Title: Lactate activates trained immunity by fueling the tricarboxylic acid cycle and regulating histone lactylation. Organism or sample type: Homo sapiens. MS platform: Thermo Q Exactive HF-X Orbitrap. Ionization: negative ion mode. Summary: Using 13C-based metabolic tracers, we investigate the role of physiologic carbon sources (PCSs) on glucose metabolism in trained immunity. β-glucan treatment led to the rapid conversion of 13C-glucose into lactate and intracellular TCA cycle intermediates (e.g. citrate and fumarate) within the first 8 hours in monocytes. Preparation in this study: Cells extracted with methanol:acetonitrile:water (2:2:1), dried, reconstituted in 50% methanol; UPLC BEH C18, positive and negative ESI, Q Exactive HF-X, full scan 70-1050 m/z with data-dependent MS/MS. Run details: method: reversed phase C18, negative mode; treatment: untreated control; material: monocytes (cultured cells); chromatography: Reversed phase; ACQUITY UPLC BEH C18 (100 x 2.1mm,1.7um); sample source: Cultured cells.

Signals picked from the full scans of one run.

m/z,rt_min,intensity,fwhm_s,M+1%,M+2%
177.9036,13.04,6.0e3,21,-,-
159.9798,13.04,5.3e3,37,-,-
318.8999,13.04,4.1e3,11,-,-
309.8565,13.05,4.1e4,19,-,-
165.0198,13.05,1.8e4,14,-,-
350.8839,13.05,6.2e3,18,-,-
386.8930,13.05,6.0e3,16,-,-
166.9661,13.05,4.6e3,14,-,-
239.8751,13.05,4.0e3,12,-,-
196.9766,13.06,1.8e4,13,-,-
151.0616,13.06,4.6e3,7,-,-
199.9542,13.06,4.5e3,27,-,-
210.9922,13.06,4.1e3,11,-,-
358.8845,13.06,3.9e3,13,-,-
200.9868,13.06,6.7e3,123,-,-
352.8821,13.06,4.5e3,14,-,-
188.9631,13.07,2.8e4,5,-,-
190.0362,13.07,7.2e3,18,-,-
154.9756,13.07,4.1e3,20,-,-
314.8581,13.08,2.4e4,19,-,-
174.9379,13.08,7.1e3,11,-,-
208.9614,13.08,5.3e3,23,-,-
160.9766,13.08,6.1e3,32,-,-
354.8818,13.09,7.4e3,16,-,-
353.8829,13.09,6.7e3,14,-,-
242.9438,13.09,6.1e3,23,-,-
344.9989,13.09,5.6e3,10,-,-
248.9098,13.09,5.1e3,20,-,-
384.8922,13.09,4.9e3,13,-,-
310.8554,13.10,4.4e4,19,-,-
158.9790,13.10,4.1e4,68,-,-
308.8558,13.10,2.5e4,18,-,-
311.8568,13.10,2.4e4,18,-,-
176.9431,13.10,2.0e4,13,-,-
236.9884,13.10,1.6e4,19,-,-
334.8533,13.10,4.4e3,13,-,-
355.8831,13.10,4.4e3,15,-,-
176.9364,13.10,4.1e3,25,-,-
302.9285,13.10,3.9e3,17,-,-
208.9350,13.10,5.3e4,3,-,-
